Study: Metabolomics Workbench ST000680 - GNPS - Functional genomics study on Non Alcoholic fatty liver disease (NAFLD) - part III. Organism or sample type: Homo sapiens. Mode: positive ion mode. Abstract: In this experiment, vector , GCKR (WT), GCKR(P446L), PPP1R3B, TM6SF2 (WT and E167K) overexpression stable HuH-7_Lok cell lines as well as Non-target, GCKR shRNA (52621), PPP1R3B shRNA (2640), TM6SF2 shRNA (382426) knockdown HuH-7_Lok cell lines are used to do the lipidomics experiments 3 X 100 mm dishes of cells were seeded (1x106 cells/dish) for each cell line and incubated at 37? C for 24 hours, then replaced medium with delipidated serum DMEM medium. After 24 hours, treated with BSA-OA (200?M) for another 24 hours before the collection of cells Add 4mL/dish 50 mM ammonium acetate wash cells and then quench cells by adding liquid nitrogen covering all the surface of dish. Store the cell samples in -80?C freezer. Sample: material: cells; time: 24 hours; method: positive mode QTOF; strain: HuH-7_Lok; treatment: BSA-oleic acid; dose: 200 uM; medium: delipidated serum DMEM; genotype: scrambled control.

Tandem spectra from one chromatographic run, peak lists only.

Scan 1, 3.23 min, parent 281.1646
<moz>121.0295 123.0352 149.0230 150.0253 151.0280 205.0882 206.0886 207.0923 281.1641</moz>
<int>5 4 56 87 100 5 9 21 28</int>

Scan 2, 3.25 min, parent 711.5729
<moz>367.2810 651.5424 711.5729</moz>
<int>100 6 14</int>

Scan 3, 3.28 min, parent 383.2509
<moz>301.1400 323.2244 383.2529</moz>
<int>19 100 24</int>

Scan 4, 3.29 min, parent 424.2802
<moz>237.1483 323.2253 383.2504 424.2826</moz>
<int>6 100 14 16</int>

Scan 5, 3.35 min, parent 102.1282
<moz>60.0473 60.0835 102.1293</moz>
<int>66 24 100</int>

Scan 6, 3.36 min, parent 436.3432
<moz>149.0232 167.0325 217.0527 261.0472 261.1607 377.1317 391.2838 395.0991 419.3473 436.3406</moz>
<int>40 14 5 5 5 17 56 6 5 100</int>

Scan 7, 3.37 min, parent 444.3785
<moz>59.0634 139.1094 185.1096 309.2055 323.2172 324.2252 384.2559 409.3737 426.3842 444.3755</moz>
<int>31 2 2 2 6 9 3 4 2 100</int>

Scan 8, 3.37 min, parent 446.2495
<moz>59.0645 59.0713 163.1474 364.2051 405.2184 405.3115 411.3178 429.3226 429.3621 446.2485</moz>
<int>1 1 1 1 7 2 5 1 2 100</int>

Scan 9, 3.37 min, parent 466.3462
<moz>59.0626 322.3108 323.3139 406.2261 408.2898 449.4261 466.3452</moz>
<int>31 33 79 8 41 38 100</int>

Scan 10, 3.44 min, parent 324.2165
<moz>149.0227 201.0362 205.0838 264.9840 279.1529 282.1409 289.1675 307.2255 307.2569 324.2210</moz>
<int>32 4 21 5 45 5 8 4 4 100</int>

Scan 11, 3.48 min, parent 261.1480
<moz>98.9750 140.0028 141.0051 158.9980 159.9980 160.0339 201.0272 220.0324 226.1851 244.1098</moz>
<int>100 32 30 27 25 19 15 16 16 15</int>

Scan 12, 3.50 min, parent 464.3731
<moz>74.0979 88.1120 341.0146 423.3200 423.3452 429.0884 429.2425 446.3672 447.0944 464.3772</moz>
<int>25 3 3 16 3 7 3 6 2 100</int>

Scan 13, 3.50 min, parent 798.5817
<moz>149.0232 167.0347 279.1595 391.2845 408.3018 798.5790</moz>
<int>17 6 6 100 8 22</int>

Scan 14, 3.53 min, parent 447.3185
<moz>59.0625 88.1161 149.0235 169.0908 387.2615 406.3247 429.0956 430.3098 430.3486 447.3161</moz>
<int>27 5 3 3 5 8 8 4 6 100</int>

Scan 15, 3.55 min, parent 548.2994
<moz>119.0845 133.0648 263.1250 307.1137 397.1983 531.2735 548.2942</moz>
<int>17 4 5 4 12 100 10</int>

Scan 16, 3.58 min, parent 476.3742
<moz>86.0720 88.1127 133.0873 393.1846 394.3018 429.3756 429.3907 458.3846 459.2762 476.3748</moz>
<int>13 52 4 3 5 4 3 9 30 100</int>

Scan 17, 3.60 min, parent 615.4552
<moz>89.0587 133.0855 177.1136 468.3603 555.2632 571.2984 580.5425 598.4479 606.9391 615.4540</moz>
<int>1 4 2 2 1 2 1 1 15 100</int>

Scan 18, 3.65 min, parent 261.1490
<moz>54.9826 98.9769 99.9775 140.0093 141.0098 158.9953 159.0353 201.1023 226.1849 244.2004</moz>
<int>14 100 46 22 23 40 40 18 10 40</int>

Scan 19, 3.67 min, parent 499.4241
<moz>59.0642 301.1367 323.2245 373.9608 413.2534 458.2882 499.4244</moz>
<int>25 5 1 4 3 6 100</int>

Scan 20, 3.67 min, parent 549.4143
<moz>89.0614 133.0870 177.1080 317.0996 341.3419 377.1201 406.2408 489.2547 540.9047 549.4140</moz>
<int>4 4 4 6 4 4 5 10 32 100</int>

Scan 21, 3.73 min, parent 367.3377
<moz>88.1128 89.1158 322.3072 367.3384</moz>
<int>100 28 9 52</int>

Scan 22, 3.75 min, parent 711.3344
<moz>59.0642 458.2665 476.2757 570.4450 582.3028 638.3589 638.3789 638.3996 694.4360 711.3331</moz>
<int>7 4 12 3 5 7 4 4 6 100</int>

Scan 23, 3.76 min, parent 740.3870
<moz>88.1132 219.1785 304.0999 350.3470 414.2722 599.4966 722.4686 723.3775 738.0127 740.3927</moz>
<int>9 2 2 3 4 3 2 3 3 100</int>

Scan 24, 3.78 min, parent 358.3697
<moz>60.0476 256.9618 310.3445 322.3404 340.3566 341.0953 358.3664</moz>
<int>2 10 5 3 40 28 100</int>

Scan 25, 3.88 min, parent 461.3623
<moz>71.0621 89.0610 133.0876 177.1111 318.1955 388.2491 426.3687 444.3322 452.8489 461.3588</moz>
<int>15 7 9 6 10 4 5 18 44 100</int>

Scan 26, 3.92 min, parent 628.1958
<moz>223.0631 266.9999 281.0504 341.0188 355.0680 371.0998 429.0900 445.1190 593.1557 628.1948</moz>
<int>21 18 17 17 88 100 16 28 8 78</int>

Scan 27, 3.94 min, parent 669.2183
<moz>59.0626 219.1789 279.0900 279.1044 279.1849 413.2562 606.9756 652.3412 652.3903 669.2233</moz>
<int>12 2 5 3 2 2 2 9 2 100</int>

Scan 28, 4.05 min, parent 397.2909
<moz>119.0861 155.0303 173.0427 285.1665 338.3470 397.2919</moz>
<int>1 15 20 25 3 100</int>

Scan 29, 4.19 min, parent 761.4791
<moz>179.1073 184.0732 219.1740 743.5387 744.4579 761.4878</moz>
<int>2 8 51 3 7 100</int>

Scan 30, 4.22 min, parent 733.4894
<moz>163.1107 184.0716 219.1744 492.2110 548.2736 604.3362 660.3963</moz>
<int>8 22 22 100 56 91 15</int>

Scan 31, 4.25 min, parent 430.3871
<moz>98.0978 116.1071 129.0522 156.1384 174.1487 297.2780 395.3506 412.3772 413.3648 430.3849</moz>
<int>1 1 1 2 9 12 1 1 3 100</int>

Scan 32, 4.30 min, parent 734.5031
<moz>184.0740 309.2426 311.2584 493.2028 545.4540 647.5141 699.4508 716.5091 717.4651 717.5207</moz>
<int>67 63 100 8 7 9 14 25 34 7</int>

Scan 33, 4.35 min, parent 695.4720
<moz>59.0625 184.0694 219.1741 580.5156 580.5492 639.3282</moz>
<int>9 8 100 10 27 8</int>

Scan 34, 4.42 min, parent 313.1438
<moz>59.0633 91.0560 149.0235 205.0867 295.2165 313.1449</moz>
<int>4 76 100 31 6 58</int>

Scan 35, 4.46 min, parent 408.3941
<moz>149.0225 167.0333 279.1598 391.2809</moz>
<int>100 13 11 74</int>

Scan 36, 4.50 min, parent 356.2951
<moz>304.3087 322.3142 338.3377 339.3463 356.2913</moz>
<int>6 9 5 100 14</int>

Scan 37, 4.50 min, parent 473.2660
<moz>59.0635 136.0633 235.1383 413.2650 414.2640 417.1371 417.1583 417.1838 471.7652 473.2621</moz>
<int>18 2 3 23 2 5 6 7 3 100</int>

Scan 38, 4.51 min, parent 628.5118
<moz>291.2280 350.3406 355.0677 359.2067 453.3621 485.3489 611.4293 611.4822 611.5032 628.5121</moz>
<int>6 4 4 14 10 31 7 6 13 100</int>

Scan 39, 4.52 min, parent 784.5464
<moz>184.0721 309.2419 361.2688 601.4858 643.5222 725.4607 749.4504 766.5261 767.4764 784.5501</moz>
<int>5 15 16 3 7 1 1 2 9 100</int>

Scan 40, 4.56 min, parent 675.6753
<moz>184.0727 185.0765 321.3140 338.3412 657.5053 658.5286 658.5648 675.6751</moz>
<int>35 13 4 100 7 4 6 32</int>

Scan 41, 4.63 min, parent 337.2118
<moz>59.0632 279.0937 337.2113</moz>
<int>100 5 65</int>

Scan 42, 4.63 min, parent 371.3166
<moz>55.0598 59.0633 101.0576 111.0429 129.0542 147.0664 241.1763 259.1901 268.2553 354.3616</moz>
<int>7 41 15 22 100 23 49 22 13 35</int>

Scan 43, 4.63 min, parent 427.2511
<moz>88.1141 105.0314 164.9813 179.0001 247.0640 322.9293 323.0218 392.3669 409.3672 427.2512</moz>
<int>5 3 8 21 9 3 2 3 7 100</int>

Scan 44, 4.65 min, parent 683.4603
<moz>500.4380 510.1805 511.1897 567.2514 622.3155 623.3129 624.4348</moz>
<int>14 7 12 11 19 100 25</int>

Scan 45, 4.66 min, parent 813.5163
<moz>184.0708 219.1724 248.1684 312.2608 377.1802 539.2705 595.3445 757.4292 757.4794 813.5062</moz>
<int>18 14 3 3 33 4 24 6 4 100</int>

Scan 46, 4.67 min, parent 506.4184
<moz>88.1139 171.1318 227.1919 265.0572 321.1218 377.0899 377.1764 433.2383 489.3048 489.3178</moz>
<int>100 29 20 18 22 28 43 30 82 14</int>

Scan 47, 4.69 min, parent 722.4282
<moz>102.1287 509.1846 565.2464 621.3101 722.4257</moz>
<int>23 4 3 68 100</int>

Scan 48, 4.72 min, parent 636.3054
<moz>184.0717 335.1782 336.2592 509.1968 565.2386 621.2994 621.3342</moz>
<int>15 15 5 67 59 100 21</int>

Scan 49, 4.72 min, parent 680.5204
<moz>59.0639 60.0666 184.0722 335.1761 453.1210 509.1821 565.2445 621.3083 680.5266</moz>
<int>45 4 16 5 6 27 22 100 17</int>

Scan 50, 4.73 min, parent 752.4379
<moz>132.1123 132.1391 184.0740 185.0785 611.4774 752.4355</moz>
<int>2 47 10 3 2 100</int>

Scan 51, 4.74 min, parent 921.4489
<moz>301.1394 643.2904 921.4395</moz>
<int>17 100 59</int>

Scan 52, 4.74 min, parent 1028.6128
<moz>509.1861 565.2451 621.3100 638.3361 1028.6099</moz>
<int>5 7 100 41 14</int>

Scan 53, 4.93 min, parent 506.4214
<moz>88.1130 321.1243 377.1747 433.2750 488.3634 488.3837 488.4040 489.3111 506.4268</moz>
<int>79 3 3 4 4 5 4 12 100</int>

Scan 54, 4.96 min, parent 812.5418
<moz>311.2574 313.2717 337.2730 339.2885 361.2714 385.2720 387.2887 777.4999 795.5146 812.5327</moz>
<int>34 43 17 6 13 31 25 13 40 100</int>

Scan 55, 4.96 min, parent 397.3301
<moz>81.0717 109.0641 119.0270 127.0764 155.0722 173.0428 173.0790 184.0744 267.1960 278.1903</moz>
<int>17 21 15 19 100 20 19 24 25 19</int>

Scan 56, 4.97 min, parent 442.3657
<moz>88.1105 199.1499 350.3083 351.3065 377.3111 377.3354 393.3357 424.3584 425.3393 442.3603</moz>
<int>10 7 6 45 12 13 20 70 6 100</int>

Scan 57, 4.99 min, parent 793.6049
<moz>184.0721 431.2074 450.2388 455.2232 459.2529 522.2849 610.4628 716.5289 775.5798 793.5953</moz>
<int>11 2 3 4 3 5 3 2 5 100</int>

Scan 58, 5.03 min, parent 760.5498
<moz>184.0726 601.5125 702.5018 742.5234</moz>
<int>31 10 100 7</int>

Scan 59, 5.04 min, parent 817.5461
<moz>163.1116 219.1736 364.1850 470.2296 526.2908 632.3252 688.3933 744.4568 800.5212 817.5460</moz>
<int>5 20 5 10 11 18 48 23 12 100</int>

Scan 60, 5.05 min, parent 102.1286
<moz>60.0469 60.0835 102.1277</moz>
<int>93 23 100</int>

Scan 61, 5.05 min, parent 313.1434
<moz>57.0388 91.0557 149.0226 205.0839 239.0694 257.2460 313.1472</moz>
<int>4 61 100 27 6 7 62</int>

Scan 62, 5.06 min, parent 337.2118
<moz>59.0630 337.2110</moz>
<int>100 75</int>

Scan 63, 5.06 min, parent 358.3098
<moz>91.0571 229.0474 256.9651 326.2901 341.0934 341.3551 358.3105</moz>
<int>5 4 18 5 100 25 47</int>

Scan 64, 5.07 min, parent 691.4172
<moz>184.0723 185.0769 301.1432 413.2647 576.4976 691.4090</moz>
<int>58 11 28 100 4 35</int>

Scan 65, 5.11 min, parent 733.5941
<moz>184.0732 675.5427 733.5892</moz>
<int>25 100 25</int>

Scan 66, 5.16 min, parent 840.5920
<moz>339.2896 340.2932 341.2960 385.2740 386.2776 387.2807 651.5248 805.5251 822.5427 823.5404</moz>
<int>80 100 48 47 74 48 7 23 5 77</int>

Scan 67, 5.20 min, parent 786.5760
<moz>184.0729 728.5209 786.5786</moz>
<int>20 77 100</int>

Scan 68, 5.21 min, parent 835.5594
<moz>184.0720 219.1745 308.1231 364.1846 493.4775 526.2911 582.3560 776.5867 777.5806 835.5532</moz>
<int>4 6 5 10 4 4 6 4 49 100</int>

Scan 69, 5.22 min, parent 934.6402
<moz>471.2357 527.3009 581.2364 637.3013 675.3503 693.3611 731.4103 749.4232 805.4896 934.6394</moz>
<int>5 9 5 8 4 11 8 21 6 100</int>

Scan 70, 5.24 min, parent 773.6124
<moz>184.0730 185.0747 311.2578 337.2734 339.2887 365.3058 590.4852 714.4828 755.5167</moz>
<int>75 8 9 86 100 10 9 12 17</int>

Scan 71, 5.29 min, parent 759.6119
<moz>184.0726 701.5575</moz>
<int>21 100</int>

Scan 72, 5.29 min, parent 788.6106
<moz>184.0739 701.5616 729.5121 730.5212</moz>
<int>41 18 14 100</int>

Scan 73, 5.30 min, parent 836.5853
<moz>184.0736 576.5027 650.5344 651.5176 778.5342</moz>
<int>13 11 4 48 100</int>

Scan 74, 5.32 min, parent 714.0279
<moz>184.0733 516.4844 640.4780 664.4805 699.5386 701.5555 704.5234 705.5282 706.5454 714.0270</moz>
<int>64 11 16 22 30 56 100 56 30 37</int>

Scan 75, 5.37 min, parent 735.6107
<moz>184.0726 339.2916 340.2915 550.4907 677.5588</moz>
<int>25 7 8 20 100</int>

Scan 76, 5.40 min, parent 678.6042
<moz>184.0731 185.0762</moz>
<int>100 24</int>

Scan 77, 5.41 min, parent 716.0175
<moz>184.0734 476.3153 543.4502 667.4489 668.4465 697.5237 704.5111 704.5408 705.5232 716.0147</moz>
<int>100 11 9 10 9 9 36 18 58 96</int>

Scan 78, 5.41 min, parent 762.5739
<moz>184.0734 704.5218 762.5729</moz>
<int>15 100 28</int>

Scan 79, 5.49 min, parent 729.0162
<moz>184.0735 726.4945 729.0236</moz>
<int>100 5 21</int>

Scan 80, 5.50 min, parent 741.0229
<moz>184.0727 726.5065 727.5029 728.5432 730.5423 730.5698 731.5352 731.5524 732.5564 741.0199</moz>
<int>61 29 25 49 74 20 30 38 71 100</int>

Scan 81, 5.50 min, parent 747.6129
<moz>184.0731 575.5016 689.5583</moz>
<int>28 18 100</int>

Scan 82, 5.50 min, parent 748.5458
<moz>184.0729 185.0761 563.4999 576.5078 607.4828 689.5758 690.5602 748.5464</moz>
<int>15 1 16 1 1 1 12 100</int>

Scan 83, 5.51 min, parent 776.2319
<moz>184.0725 281.0507 355.0702 371.1027 429.0846 445.1180 593.4512 717.4479 730.5296 776.2283</moz>
<int>15 12 29 32 16 18 26 30 21 100</int>

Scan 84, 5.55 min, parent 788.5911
<moz>184.0726 730.5353 788.5887</moz>
<int>14 100 24</int>

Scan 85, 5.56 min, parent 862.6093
<moz>184.0733 804.5526 862.6004</moz>
<int>10 100 31</int>

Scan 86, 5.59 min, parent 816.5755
<moz>337.2725 339.2887 363.2887 365.3035 600.5117 627.5342 763.5304 781.5374 799.5432 816.5687</moz>
<int>8 100 80 8 5 9 5 14 52 84</int>

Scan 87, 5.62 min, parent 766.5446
<moz>184.0728 313.2736 339.2883 577.5154 625.5121 730.5396 731.5184 749.5338 752.5134 766.5422</moz>
<int>14 25 26 3 3 4 4 15 4 100</int>

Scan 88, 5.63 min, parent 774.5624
<moz>184.0731 339.2913 563.4971 575.5103 589.5189 591.4919 602.5295 633.4904 716.5292 774.5609</moz>
<int>12 1 1 1 11 1 1 5 2 100</int>

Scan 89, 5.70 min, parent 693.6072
<moz>184.0734 185.0759 186.0775</moz>
<int>100 32 14</int>

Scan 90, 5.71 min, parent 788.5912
<moz>184.0733 730.5370 788.5914</moz>
<int>14 100 25</int>

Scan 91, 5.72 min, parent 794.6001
<moz>184.0734 339.2895 340.2931 341.2960 605.5428 759.5474 777.5532</moz>
<int>12 73 100 57 5 13 49</int>

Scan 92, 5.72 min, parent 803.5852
<moz>184.0729 219.1736 220.1771 221.1817 619.4722 620.4719 730.4771 743.4785 744.4602 786.5278</moz>
<int>19 100 80 19 6 40 5 7 45 33</int>

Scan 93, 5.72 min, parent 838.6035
<moz>184.0727 780.5524 838.6020</moz>
<int>11 100 26</int>

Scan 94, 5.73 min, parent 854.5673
<moz>184.0728 577.5176 837.5496 854.5679</moz>
<int>13 33 5 100</int>

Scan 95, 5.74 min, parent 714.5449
<moz>184.0735 531.4890 542.4935 572.4814 573.4799 655.4854 666.4641 666.4961 703.5795 714.5396</moz>
<int>11 4 2 3 26 5 3 3 16 100</int>

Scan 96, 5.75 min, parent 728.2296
<moz>184.0732 542.4842 544.4929 569.4695 599.5000 666.4789 668.4980 669.4794 703.5699 725.5568</moz>
<int>100 21 10 8 10 25 11 21 39 69</int>

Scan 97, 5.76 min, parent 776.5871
<moz>184.0726 339.2889 340.2930 718.5367</moz>
<int>21 18 15 100</int>

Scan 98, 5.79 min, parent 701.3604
<moz>184.0712 539.5187 559.4638 560.4724 560.5056</moz>
<int>100 10 39 81 7</int>

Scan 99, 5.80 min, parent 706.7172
<moz>184.0727 185.0758 186.0770 688.5716</moz>
<int>100 34 28 5</int>

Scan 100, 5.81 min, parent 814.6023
<moz>184.0725 673.5131 756.5522 814.6029</moz>
<int>12 4 100 21</int>

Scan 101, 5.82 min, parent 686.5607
<moz>184.0715 250.2531 264.2691 268.2651 488.4845 506.4917 524.5029 668.5471 686.5644</moz>
<int>6 35 4 5 13 45 5 95 100</int>

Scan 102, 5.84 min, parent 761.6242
<moz>184.0727 703.5746</moz>
<int>23 100</int>

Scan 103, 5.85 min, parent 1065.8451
<moz>184.0710 542.4888 666.4775 666.5072 703.5703 703.6238 725.5587 726.5541 1065.8352</moz>
<int>12 6 11 5 100 5 64 7 31</int>

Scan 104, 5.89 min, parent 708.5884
<moz>124.9999 184.0729 185.0759 186.0775 706.2809</moz>
<int>5 100 52 27 7</int>

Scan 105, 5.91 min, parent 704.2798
<moz>184.0733 185.0763 686.5687</moz>
<int>100 16 4</int>

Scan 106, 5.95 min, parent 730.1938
<moz>184.0733 185.0764</moz>
<int>100 5</int>

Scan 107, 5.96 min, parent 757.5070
<moz>124.9999 184.0729 185.0756 755.1358</moz>
<int>8 100 44 13</int>

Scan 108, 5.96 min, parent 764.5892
<moz>184.0736 337.2756 579.5220 623.5030 706.5381</moz>
<int>15 8 11 100 55</int>

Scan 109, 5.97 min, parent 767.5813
<moz>577.5170 578.5233 750.5336</moz>
<int>12 100 9</int>

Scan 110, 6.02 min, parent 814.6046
<moz>184.0726 342.3087 627.5301 628.5347 629.5394 756.5500</moz>
<int>9 5 12 20 100 78</int>

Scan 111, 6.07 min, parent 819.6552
<moz>184.0734 732.5496 819.6539</moz>
<int>12 100 7</int>

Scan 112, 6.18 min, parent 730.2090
<moz>184.0730 185.0774 588.5092 589.5052 589.5385 712.6046</moz>
<int>100 6 9 16 5 8</int>

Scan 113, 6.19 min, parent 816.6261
<moz>184.0731 631.5573 758.5687 816.6163</moz>
<int>13 8 100 26</int>

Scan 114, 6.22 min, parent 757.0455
<moz>125.0000 184.0721 185.0752 721.4694 732.5491 733.5403 733.5790 754.5312 755.5347 757.0486</moz>
<int>4 100 5 5 17 6 4 24 19 12</int>

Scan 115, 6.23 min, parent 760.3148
<moz>124.9998 184.0728 185.0757 186.0775 758.1431</moz>
<int>6 100 46 20 8</int>

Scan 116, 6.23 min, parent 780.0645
<moz>184.0733 185.0790 575.4943 591.5347 597.4863 721.4755 721.5121 758.5634 759.5787 760.5871</moz>
<int>72 11 18 18 97 100 12 96 77 36</int>

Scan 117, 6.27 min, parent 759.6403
<moz>86.0980 125.0004 184.0728 184.9615 185.0753 757.1468</moz>
<int>4 10 100 5 41 16</int>

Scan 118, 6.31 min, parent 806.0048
<moz>184.0729 623.5114 650.5336 746.5609 746.5885 747.4968 747.5706 784.5977 785.5783 786.5908</moz>
<int>47 11 4 4 4 12 100 18 25 19</int>
